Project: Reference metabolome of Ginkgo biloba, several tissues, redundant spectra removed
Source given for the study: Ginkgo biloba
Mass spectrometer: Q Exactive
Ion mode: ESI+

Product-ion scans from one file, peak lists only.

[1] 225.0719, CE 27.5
m/e	Relative
101.0087	184
119.0191	990
124.0242	136
137.0296	222
142.0349	1000
160.0453	187
161.0293	176
165.0508	744
179.0401	181
183.0613	82
184.0454	270
202.0558	171
206.0769	34
225.0717	140

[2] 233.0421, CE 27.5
m/e	Relative
50.1729	595
51.7392	571
52.9931	549
58.7848	576
67.1381	669
72.4163	656
79.1510	767
79.7838	896
91.7163	1000
93.3902	773
96.9407	739
122.5438	830
129.2081	746

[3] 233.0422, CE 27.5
m/e	Relative
51.3961	662
58.0311	667
60.2485	690
71.5322	903
73.3101	776
90.5264	957
101.1777	838
116.4012	877
119.7052	969
155.8909	1000
203.7427	962

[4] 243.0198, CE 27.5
m/e	Relative
54.9066	305
119.0195	700
142.0359	959
165.0516	790
194.0668	468
197.0309	423
200.0257	581
219.0203	669
220.0264	487
220.0466	1000

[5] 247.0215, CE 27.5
m/e	Relative
70.0656	295
72.0815	714
73.0845	289
84.0451	1000
84.0815	314
85.0287	322
86.0972	462
100.0759	580
104.1075	369
119.0187	277
242.7389	392
247.0211	829

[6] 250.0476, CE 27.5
m/e	Relative
81.0339	381
86.0603	362
90.0557	480
97.0288	1000

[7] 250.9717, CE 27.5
m/e	Relative
104.8614	130
146.0122	144
152.9588	129
190.0275	141
200.9153	141
250.9709	1000

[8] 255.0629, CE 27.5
m/e	Relative
59.0754	302
68.9248	261
196.1075	562
255.0628	1000

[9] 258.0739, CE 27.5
m/e	Relative
70.0656	426
217.0698	483
258.0733	1000

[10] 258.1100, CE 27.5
m/e	Relative
60.0816	99
70.0658	28
71.0735	32
84.0812	30
86.0969	216
97.0289	70
98.9846	36
104.1073	1000
109.0764	53
124.9998	220
155.0813	40
183.0769	65
184.0730	86
258.1114	149

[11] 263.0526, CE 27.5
m/e	Relative
55.0550	100
56.9656	146
57.0706	108
68.9978	85
69.0343	96
77.0701	87
81.0704	101
91.0549	157
98.9763	180
146.0599	137
181.0294	138
235.0926	103
235.9633	98
263.0522	1000

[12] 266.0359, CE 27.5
m/e	Relative
83.0649	130
119.0195	258
142.0348	299
177.0096	570
200.0254	380
201.0091	141
213.1603	160
217.8104	163
219.0207	653
220.0211	157
240.9872	157
242.0360	455
261.0292	1000
266.0353	271
